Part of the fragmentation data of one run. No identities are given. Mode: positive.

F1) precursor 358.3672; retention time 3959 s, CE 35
  (106.0406,26)
  (298.3733,25)
  (322.2687,23)
  (340.3430,999)
  (341.3722,78)

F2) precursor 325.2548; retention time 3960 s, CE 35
  (157.0163,22)
  (185.1305,32)
  (211.0397,22)
  (225.1312,21)
  (268.3049,417)
  (269.1958,999)
  (279.1733,20)
  (289.2676,29)
  (297.1346,24)
  (307.2773,384)

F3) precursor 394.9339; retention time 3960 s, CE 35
  (266.2760,24)
  (307.2560,29)
  (335.2256,21)
  (348.2723,23)
  (349.2080,34)
  (353.7994,39)
  (377.4352,999)

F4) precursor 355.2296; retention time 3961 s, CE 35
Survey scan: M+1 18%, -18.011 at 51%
  (261.2840,48)
  (267.0731,32)
  (294.9301,24)
  (313.8340,139)
  (319.0439,41)
  (326.3976,757)
  (337.1789,999)
  (338.2758,20)

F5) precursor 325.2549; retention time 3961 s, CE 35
  (95.0942,22)
  (123.0746,27)
  (169.1181,28)
  (196.9573,20)
  (267.0859,24)
  (268.2123,402)
  (269.1686,999)
  (279.2492,20)
  (289.3617,34)
  (307.3296,336)

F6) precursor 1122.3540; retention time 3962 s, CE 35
  (543.1411,39)
  (560.1121,52)
  (666.3790,68)
  (676.2898,46)
  (778.1336,152)
  (797.2717,58)
  (876.0808,38)
  (877.6854,184)
  (878.2964,212)
  (890.1395,309)
  (891.3052,67)
  (990.1920,999)
  (991.1145,231)
  (1068.7886,84)

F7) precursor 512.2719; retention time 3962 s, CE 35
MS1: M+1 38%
  (276.7206,100)
  (297.2098,88)
  (329.3331,150)
  (337.3694,157)
  (390.6896,98)
  (449.1230,152)
  (452.4092,354)
  (466.3979,230)
  (470.3531,272)
  (471.1315,162)
  (481.3552,97)
  (488.4766,393)
  (494.0522,999)
  (495.3410,461)

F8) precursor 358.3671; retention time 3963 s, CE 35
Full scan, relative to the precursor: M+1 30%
  (286.3574,29)
  (316.9816,29)
  (339.3435,39)
  (340.4125,999)
  (341.4157,91)

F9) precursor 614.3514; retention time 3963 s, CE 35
  (287.0844,287)
  (305.1585,252)
  (375.4146,296)
  (431.8686,307)
  (447.3180,243)
  (487.8736,300)
  (488.5914,187)
  (551.3918,201)
  (567.3615,758)
  (579.1115,317)
  (585.3425,202)
  (595.5717,446)
  (596.2534,999)
  (597.2905,823)

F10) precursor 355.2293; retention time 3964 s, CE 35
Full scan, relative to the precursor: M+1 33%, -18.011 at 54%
  (261.2639,41)
  (266.9910,34)
  (313.7547,177)
  (319.3770,65)
  (331.0853,32)
  (331.8911,26)
  (337.3082,999)

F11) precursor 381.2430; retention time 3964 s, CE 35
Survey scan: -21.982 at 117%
  (292.9065,27)
  (296.8726,28)
  (309.3144,34)
  (321.2194,31)
  (323.1223,30)
  (330.2988,38)
  (338.3353,24)
  (340.3540,68)
  (352.8766,46)
  (353.7369,27)
  (362.6931,247)
  (363.4279,999)
  (364.2090,29)
  (371.9698,74)

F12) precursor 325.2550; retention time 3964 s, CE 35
  (109.0679,25)
  (171.1688,20)
  (213.0975,39)
  (247.2106,77)
  (267.1123,22)
  (268.1921,392)
  (269.2378,999)
  (284.0822,26)
  (307.2191,346)

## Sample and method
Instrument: LTQ-FT (Thermo Fisher Scientific)
Run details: a blank or control run
Data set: LC-MS analysis of parsley
Accession: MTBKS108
